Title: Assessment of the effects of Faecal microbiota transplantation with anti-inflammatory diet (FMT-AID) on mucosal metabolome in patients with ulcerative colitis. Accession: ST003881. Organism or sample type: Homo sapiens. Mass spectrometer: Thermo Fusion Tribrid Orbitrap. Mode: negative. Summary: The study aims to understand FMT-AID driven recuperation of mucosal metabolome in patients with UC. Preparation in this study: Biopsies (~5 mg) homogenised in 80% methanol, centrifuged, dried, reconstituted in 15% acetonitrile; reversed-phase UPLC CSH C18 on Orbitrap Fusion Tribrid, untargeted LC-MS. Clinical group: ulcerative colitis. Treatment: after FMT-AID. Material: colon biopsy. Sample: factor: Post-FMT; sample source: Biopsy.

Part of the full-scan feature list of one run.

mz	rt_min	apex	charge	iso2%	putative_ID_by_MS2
151.0260	1.85	1.3e6	-	-
209.8340	1.85	7.8e5	-	-
89.0244	1.88	3.3e6	-	-
91.0037	1.88	1.8e6	-	-
221.8521	1.88	9.4e5	1	97
220.8146	1.88	4.9e5	-	-
218.8175	1.88	4.9e5	-	-
225.8977	1.88	2.8e5	-	-
225.8462	1.88	2.7e5	-	-
151.0262	1.91	1.6e7	1	-
215.8688	1.91	6.1e5	-	-
217.8659	1.91	3.8e5	-	-
128.0354	1.94	1.1e7	-	-
116.9286	1.94	4.2e6	-	-
288.8777	1.94	1.8e6	1	92
255.8228	1.94	1.4e6	-	-
257.8198	1.94	1.3e6	-	-
292.8717	1.94	5.1e5	-	-
259.8168	1.94	4.4e5	-	-
208.9851	1.94	2.7e5	-	-
214.0221	1.97	5.2e5	1	-
117.9286	1.97	4.8e5	-	-
116.9286	2.00	4.2e6	-	-
115.9208	2.00	1.1e6	-	-
196.0230	2.00	2.8e5	-	-
279.0396	2.03	4.5e6	1	32
191.0200	2.03	2.3e6	1	1	Citric acid, C6H8O7 [M-H]-
180.0668	2.03	1.3e6	1	-
372.1059	2.03	1.1e6	1	-
117.0192	2.03	1.1e6	1	-
395.0969	2.03	3.5e5	1	-
360.9992	2.06	6.1e5	1	-
341.0400	2.06	5.7e5	1	-
248.0546	2.06	5.0e5	1	-	C10H11NNaO5-
306.0587	2.09	1.2e7	1	2
243.0628	2.09	1.0e7	1	1
289.0685	2.09	7.8e6	1	1
341.0308	2.09	4.7e5	1	5
311.0505	2.12	5.9e5	1	-
289.9374	2.15	3.5e5	-	-
302.0462	2.15	2.9e5	1	5
103.0401	2.27	4.8e5	1	-
91.0037	2.33	2.0e6	-	-
406.1055	2.33	3.0e5	1	-
146.9660	2.36	1.7e6	-	-
130.0510	2.36	8.6e5	1	-	C5H8NO3-
175.0249	2.36	3.4e5	1	8
87.0087	2.36	3.2e5	-	-
275.0107	2.36	2.8e5	1	-
91.0036	2.38	1.9e6	-	-
115.0037	2.44	8.1e5	1	-
160.9356	2.44	5.9e5	-	-
89.0244	2.47	2.4e6	-	-
197.8082	2.47	3.5e5	-	-
144.9235	2.47	3.5e5	-	-
89.0243	2.56	2.3e6	-	-
216.0339	2.56	3.0e5	1	-
323.0293	2.62	9.1e5	1	-
89.0243	2.70	2.3e6	-	-
160.9355	2.70	5.1e5	-	-
207.9314	2.73	7.9e5	-	-
103.0400	2.91	6.7e5	1	-
611.1462	2.93	1.4e6	1	7
116.9285	3.02	3.1e6	-	-
91.0036	3.22	2.2e6	-	-
89.0244	3.22	2.1e6	-	-
257.9523	3.28	3.4e5	1	58
232.0043	3.28	2.6e5	1	-
96.9600	3.31	1.2e6	-	-
225.8976	3.31	2.6e5	-	-
91.0036	3.34	2.1e6	-	-
190.9286	3.40	3.2e5	-	-
207.9313	3.45	8.1e5	1	2
338.9895	3.45	5.4e5	-	-	C6H13O12P2-
145.9308	3.48	3.7e5	-	-
235.9264	3.51	1.5e6	1	2
89.0243	3.57	2.0e6	-	-	C3H5O3-
239.9033	3.57	3.4e5	-	-
91.0036	3.60	2.0e6	-	-
312.0955	3.72	1.6e6	1	1
112.9856	3.72	1.3e6	-	-	C2F3O2-
302.0666	3.72	3.1e5	1	32
91.0036	3.78	2.0e6	-	-
207.9313	3.78	7.5e5	-	-
362.0515	3.83	6.7e5	1	3
174.9562	3.83	6.4e5	-	-
347.0405	3.86	2.3e6	1	1	Inosine-5'-monophosphate, C10H13N4O8P [M-H]-
267.0722	3.89	1.9e6	-	-
335.0614	3.95	2.3e6	1	1
267.0739	3.98	5.0e7	1	1
535.1553	3.98	6.2e6	1	3	C20H23N8O10-
116.9285	3.98	2.1e6	-	-
330.0697	3.98	1.5e6	1	1	C10H12N5O8-
303.0506	3.98	1.4e6	1	32
550.1662	3.98	1.2e6	1	-
557.1371	3.98	8.7e5	1	-	C20H22N8NaO10-
411.9966	3.98	5.8e5	1	-
326.0570	3.98	4.4e5	1	4
365.0416	3.98	4.1e5	1	3
135.0312	3.98	3.8e5	1	-
803.2370	3.98	3.6e5	-	-
571.1320	3.98	3.1e5	1	24	C20H24ClN8O10-
282.0847	4.01	6.0e6	1	1
89.0243	4.01	1.5e6	-	-
131.0348	4.04	1.0e6	1	-
350.0723	4.04	3.6e5	1	-
320.0626	4.10	1.8e6	1	2	C11H14NO10-
302.0521	4.10	7.0e5	1	-	C11H12NO9-
342.0446	4.10	3.4e5	1	-	C11H13NNaO10-
341.1456	4.16	1.1e6	1	-	C13H25O10-
350.1097	4.16	3.2e5	1	-	C13H20NO10-
429.1267	4.19	4.3e6	1	-
497.1143	4.19	4.9e5	-	-	C17H22N4NaO12-
465.1034	4.19	3.0e5	-	-	C16H22ClN4O10-
89.0242	4.21	1.5e6	-	-
115.9206	4.21	1.3e6	-	-
112.9854	4.21	1.3e6	1	-	C2F3O2-
174.9559	4.21	6.6e5	-	-
100.9336	4.21	3.8e5	-	-
251.0786	4.21	2.8e5	-	-
257.0779	4.24	3.7e5	-	-
303.0835	4.24	3.7e5	-	-	5-Methyluridine, C10H14N2O6 [M+HCOO]-
124.0071	4.27	7.0e5	-	-
146.0455	4.27	5.7e5	-	-
259.0223	4.27	3.7e5	-	-
162.8387	4.27	3.1e5	-	-
160.8417	4.27	3.1e5	-	-
128.0350	4.27	3.0e5	-	-
135.0309	4.27	2.8e5	-	-
548.1033	4.36	3.0e5	1	-
164.0713	4.42	2.5e6	1	-	C9H11NO2 [M-H]-
232.0587	4.42	8.3e5	1	-
474.0727	4.42	3.0e5	1	-
116.9281	4.45	1.4e6	-	-
89.0241	4.45	1.3e6	-	-
283.0682	4.47	5.3e5	1	-
91.0034	4.50	1.6e6	-	-
115.9207	4.59	8.2e5	-	-
112.9856	4.59	7.4e5	-	-
571.1316	4.59	4.4e5	1	-
587.1267	4.59	3.5e5	1	-
89.0243	4.62	1.3e6	-	-
116.9284	4.71	1.6e6	-	-
115.9207	4.71	8.3e5	-	-
116.9284	4.82	1.7e6	-	-
89.0243	4.82	1.3e6	-	-
309.1097	4.91	3.8e5	1	-	Glutamyltyrosine, C14H18N2O6 [M-H]-
281.0783	4.94	8.9e5	1	-	C12H13N2O6-
218.1036	5.05	1.8e6	1	-
115.9207	5.11	1.2e6	-	-
91.0035	5.17	1.8e6	-	-
115.9206	5.23	1.3e6	-	-
415.2316	5.23	5.6e5	1	-	C17H31N6O6-
572.1158	5.25	4.0e5	1	4	C19H23N7O12P-
91.0035	5.31	1.8e6	-	-
112.9855	5.34	1.2e6	-	-
117.0554	5.37	1.3e6	1	-
117.0554	5.43	2.0e6	1	-
370.1465	5.46	7.9e5	1	63
397.1654	5.46	6.8e5	1	32
380.1753	5.46	6.5e5	1	29	C19H27ClN3O3-
334.1697	5.46	3.1e5	1	31
203.0827	5.49	9.2e5	1	-	C11H11N2O2-
271.0704	5.49	7.2e5	1	-	C12H12N2NaO4-
145.0505	5.49	7.1e5	1	-
382.1011	5.51	5.2e5	1	-	S-N6-succinyladenosine, C14H17N5O8 [M-H]-
238.0545	5.54	7.7e5	1	4	C11H12NO3S-
186.0561	5.60	7.2e5	1	-	C11H8NO2-
142.0661	5.60	3.3e5	1	-
245.1298	5.60	2.9e5	-	-
115.9207	5.63	1.7e6	-	-
240.9943	5.66	5.2e5	-	-
181.0506	5.72	5.2e5	1	-	C9H9O4-
190.0543	5.83	2.7e6	1	4	C7H12NO3S-
258.0421	5.83	3.0e5	1	4
259.1302	5.89	2.9e5	-	-	gamma-Glutamylleucine, C11H20N2O5 [M-H]-
91.0035	5.92	1.7e6	-	-
221.9469	5.95	5.1e5	-	-
91.0036	5.98	1.8e6	-	-
115.9207	5.98	1.7e6	-	-
112.9855	5.98	1.5e6	-	-	C2F3O2-
239.9032	6.01	2.7e5	-	-
116.9283	6.06	2.7e6	-	-
115.9206	6.06	1.8e6	-	-
112.9855	6.06	1.5e6	-	-	C2F3O2-
416.2156	6.09	3.1e5	1	-	C17H30N5O7-
137.0243	6.12	2.5e6	1	-
259.1301	6.12	1.5e6	1	-	C11H19N2O5-
115.9206	6.24	1.9e6	-	-
91.0035	6.30	2.5e6	-	-
235.9262	6.30	8.9e5	-	-
348.1489	6.35	4.4e5	1	29	C18H23ClN3O2-
91.0035	6.38	2.6e6	-	-
112.9855	6.41	1.8e6	-	-	C2F3O2-
221.9469	6.41	6.2e5	1	-
91.0036	6.44	2.4e6	1	-
174.9560	6.44	9.7e5	-	-
91.0035	6.50	2.7e6	1	-
112.9855	6.50	1.8e6	-	-	C2F3O2-
293.1147	6.50	8.2e5	1	-
